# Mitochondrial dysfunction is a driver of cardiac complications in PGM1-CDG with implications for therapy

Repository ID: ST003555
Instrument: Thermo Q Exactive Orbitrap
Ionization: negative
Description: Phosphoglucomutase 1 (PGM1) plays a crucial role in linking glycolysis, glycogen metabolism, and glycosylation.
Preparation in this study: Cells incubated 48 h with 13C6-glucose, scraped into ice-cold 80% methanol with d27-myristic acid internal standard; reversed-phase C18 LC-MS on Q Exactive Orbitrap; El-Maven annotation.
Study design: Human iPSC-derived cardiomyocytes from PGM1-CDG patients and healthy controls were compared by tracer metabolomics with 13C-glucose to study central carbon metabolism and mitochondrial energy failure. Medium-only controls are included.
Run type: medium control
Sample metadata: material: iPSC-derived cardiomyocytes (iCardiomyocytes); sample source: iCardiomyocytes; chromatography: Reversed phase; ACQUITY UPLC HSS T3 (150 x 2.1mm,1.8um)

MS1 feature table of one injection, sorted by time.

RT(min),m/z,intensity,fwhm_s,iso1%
33.09,393.294,3.7e5,8,-
33.12,411.359,5.5e5,12,-
33.13,471.381,7.8e5,9,30
33.17,158.119,6.0e6,32,-
33.17,75.009,8.6e5,36,-
33.19,403.306,4.0e5,95,-
33.24,130.944,7.8e6,11,-
33.24,469.365,6.2e5,34,-
33.27,463.390,3.6e5,36,-
33.29,254.371,2.3e6,20,-
33.29,468.454,1.1e6,33,32
33.29,75.009,8.5e5,5,-
33.29,210.059,4.1e5,267,-
33.30,345.282,5.9e6,124,-
33.30,528.475,3.2e6,28,-
33.30,514.459,3.7e5,32,-
33.32,212.070,4.7e5,30,-
33.33,529.478,9.9e5,29,18
33.34,130.944,7.9e6,5,-
33.34,429.370,1.4e6,23,28
33.35,369.348,4.5e5,22,-
33.36,140.108,4.4e5,94,-
33.39,345.282,5.8e6,13,20
33.39,492.406,9.0e5,11,33
33.39,446.358,4.2e5,98,-
33.47,214.071,3.1e6,357,-
33.47,75.009,8.5e5,8,-
33.47,556.470,4.3e5,18,43
33.48,130.944,8.3e6,9,-
33.48,452.386,3.9e6,12,28
33.48,392.364,2.4e6,12,26
33.48,114.092,1.6e6,200,-
33.48,123.012,8.9e5,201,-
33.48,509.433,5.6e5,23,37
33.48,213.074,4.9e5,230,-
33.49,506.379,1.4e6,176,-
33.49,346.286,1.0e6,10,-
33.50,445.354,1.6e6,149,-
33.53,722.512,4.0e5,143,-
33.54,705.552,5.7e5,134,-
33.54,748.527,3.8e5,136,-
33.55,213.078,7.3e6,52,-
33.56,212.070,4.9e5,34,-
33.57,345.282,5.6e6,31,-
33.60,505.375,4.9e6,185,-
33.62,254.371,2.1e6,5,-
33.62,346.285,1.1e6,5,-
33.69,570.522,4.4e5,55,-
33.71,564.475,6.3e5,37,-
33.73,130.944,9.2e6,12,-
33.73,254.371,2.0e6,10,-
33.73,75.009,8.2e5,16,-
33.73,615.539,7.0e5,10,43
33.73,212.070,4.9e5,18,-
33.74,212.071,4.4e5,4,-
33.75,672.506,4.2e5,168,-
33.76,365.267,4.3e5,18,-
33.77,346.286,9.4e5,4,-
33.78,75.009,7.8e5,9,-
33.78,212.080,4.6e5,59,-
33.79,115.921,1.4e7,3,-
33.87,346.285,8.5e5,3,-
33.88,408.348,7.0e5,12,29
33.90,141.017,9.1e6,2,-
33.91,112.002,1.4e6,391,-
33.91,112.052,5.2e5,228,-
33.92,453.370,4.5e5,20,33
33.97,156.013,3.1e6,622,-
33.98,75.009,7.6e5,5,-
33.98,212.070,5.2e5,28,-
33.98,212.071,4.5e5,14,-
34.00,542.454,5.4e5,16,33
34.01,141.017,1.1e7,7,-
34.02,212.080,3.9e5,28,-
34.03,346.285,5.5e5,2,-
34.07,130.944,8.9e6,9,-
34.07,346.286,5.3e5,10,-
34.15,75.009,7.4e5,34,-
34.16,210.150,3.8e6,18,-
34.16,594.486,1.0e6,19,38
34.16,554.446,4.2e5,19,-
34.19,578.491,4.2e6,21,38
34.20,650.421,4.7e5,21,-
34.21,158.119,6.9e6,62,-
34.21,116.929,4.0e6,15,-
34.21,145.014,8.6e5,39,-
34.22,87.009,2.2e6,105,-
34.22,94.981,4.0e5,56,-
34.27,116.929,4.2e6,2,-
34.29,212.070,4.6e5,28,-
34.30,223.020,2.8e6,7,-
34.35,96.960,1.3e6,30,-
34.36,234.976,2.1e6,48,7
34.37,155.002,1.0e6,26,-
34.37,85.027,3.9e5,43,-
34.38,223.020,5.2e6,5,-
34.39,236.971,8.4e5,48,-
34.39,308.147,8.2e5,31,-
34.39,147.030,3.9e5,26,-
34.40,174.114,4.4e5,39,-
